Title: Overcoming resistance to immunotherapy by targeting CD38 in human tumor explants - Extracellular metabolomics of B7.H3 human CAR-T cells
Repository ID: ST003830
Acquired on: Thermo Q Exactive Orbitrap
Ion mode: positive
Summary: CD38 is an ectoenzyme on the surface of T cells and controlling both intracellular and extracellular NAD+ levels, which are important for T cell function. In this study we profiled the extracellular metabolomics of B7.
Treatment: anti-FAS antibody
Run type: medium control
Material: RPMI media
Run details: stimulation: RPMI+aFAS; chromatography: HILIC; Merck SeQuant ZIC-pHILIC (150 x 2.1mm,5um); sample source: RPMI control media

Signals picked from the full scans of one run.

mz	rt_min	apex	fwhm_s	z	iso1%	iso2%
119.082	15.40	1.4e6	38	-	-	-
190.108	15.40	9.1e5	168	-	-	-
152.047	15.40	7.0e5	192	-	-	-
164.067	15.40	4.9e5	195	-	-	-
262.888	15.40	4.3e5	19	-	-	-
284.197	15.40	4.1e5	151	-	-	-
257.933	15.42	9.8e5	20	-	-	-
166.071	15.42	4.0e5	112	-	-	-
104.071	15.61	2.3e6	169	-	-	-
114.092	15.61	2.0e6	155	-	-	-
337.172	15.63	1.0e6	171	-	-	-
120.066	15.65	5.2e5	173	-	-	-
144.982	15.79	5.1e5	211	-	-	-
171.113	15.83	3.3e6	13	-	-	-
175.112	15.83	3.5e5	26	-	-	-
236.124	15.91	3.9e5	33	-	-	-
133.105	15.97	4.8e5	174	-	-	-
367.183	16.03	1.5e6	55	-	-	-
130.050	16.09	1.7e6	135	-	-	-
309.129	16.09	4.9e5	5	-	-	-
239.139	16.27	1.5e6	189	-	-	-
187.144	16.27	3.1e5	191	-	-	-
261.121	16.35	3.6e5	158	-	-	-
151.601	16.37	1.6e6	20	2	13	-
176.103	16.39	6.1e5	29	-	-	-
342.140	16.47	3.2e5	8	-	-	-
309.129	16.47	3.2e5	5	-	-	-
128.107	16.56	4.0e5	192	-	-	-
171.149	16.56	3.1e5	194	-	-	-
309.129	16.66	1.0e6	4	-	-	-
213.099	16.68	8.8e5	206	-	-	-
214.091	16.68	5.7e5	202	1	8	-
128.071	16.72	2.6e6	58	-	-	-
146.081	16.72	1.9e6	60	-	-	-
163.071	16.86	1.9e6	27	1	6	-
197.017	16.96	3.1e5	162	-	-	-
143.040	17.24	9.1e5	181	-	-	-
374.904	17.24	4.3e5	92	-	-	-
105.066	17.28	4.8e5	24	-	-	-
135.077	17.32	7.0e5	21	1	7	-
146.165	17.32	6.5e5	45	-	-	-
148.061	17.32	4.2e5	96	-	-	-
544.247	17.34	7.6e5	19	1	22	-
194.115	17.44	1.3e6	15	1	9	-
166.090	17.46	1.7e6	23	-	-	-
526.236	17.46	1.2e6	28	1	22	-
144.928	17.46	7.9e5	50	-	-	-
180.964	17.48	5.4e5	20	-	-	-
140.972	17.48	4.9e5	12	-	-	-
250.892	17.49	3.1e5	13	-	-	-
169.980	17.53	1.8e6	5	-	-	-
234.077	17.53	1.5e6	65	1	14	-
202.217	17.53	1.2e6	149	-	-	-
209.973	17.53	5.7e5	5	-	-	-
200.201	17.53	3.6e5	147	-	-	-
128.992	17.55	1.2e6	8	-	-	-
212.033	17.55	7.5e5	30	-	-	-
168.953	17.55	3.5e5	10	-	-	-
186.957	17.57	4.4e5	31	-	-	-
226.905	17.57	3.1e5	15	-	-	-
170.950	17.59	8.3e5	32	-	-	-
253.932	17.59	5.3e5	32	-	-	-
128.947	17.61	2.0e6	14	-	-	-
128.943	17.61	6.6e5	17	-	-	-
292.876	17.61	5.4e5	22	-	-	-
610.865	17.63	2.9e6	24	-	-	-
274.936	17.63	1.5e6	32	-	-	-
128.964	17.63	6.9e5	23	-	-	-
770.312	17.63	6.3e5	19	-	-	-
168.938	17.63	5.2e5	11	-	-	-
959.757	17.63	5.1e5	25	-	-	-
466.887	17.63	4.7e5	30	-	-	-
778.830	17.65	2.2e6	24	-	-	-
769.812	17.65	1.9e6	23	-	-	-
234.929	17.65	1.3e6	32	-	-	-
128.945	17.65	1.3e6	17	-	-	-
531.833	17.65	9.6e5	27	-	-	-
442.901	17.65	7.4e5	18	-	-	-
243.288	17.65	6.6e5	16	-	-	-
834.286	17.65	6.4e5	9	-	-	-
888.739	17.65	5.9e5	23	-	-	-
817.720	17.65	5.8e5	10	-	-	-
824.800	17.65	3.4e5	9	-	-	-
77.641	17.65	3.4e5	9	-	-	-
447.850	17.67	3.4e6	25	-	-	-
234.908	17.67	1.6e6	9	-	-	-
274.898	17.67	1.6e6	26	-	-	-
665.821	17.67	1.6e6	21	-	-	-
128.913	17.67	1.5e6	7	-	-	-
358.918	17.67	1.2e6	31	-	-	-
550.838	17.67	1.1e6	22	-	-	-
948.766	17.67	9.1e5	23	-	-	-
659.778	17.67	8.9e5	22	-	-	-
128.970	17.67	7.8e5	16	-	-	-
572.851	17.67	6.9e5	17	-	-	-
731.753	17.67	6.8e5	18	-	-	-
876.276	17.67	5.4e5	10	-	-	-
728.322	17.67	5.0e5	21	-	-	-
865.786	17.67	4.9e5	16	-	-	-
234.821	17.67	4.6e5	29	-	-	-
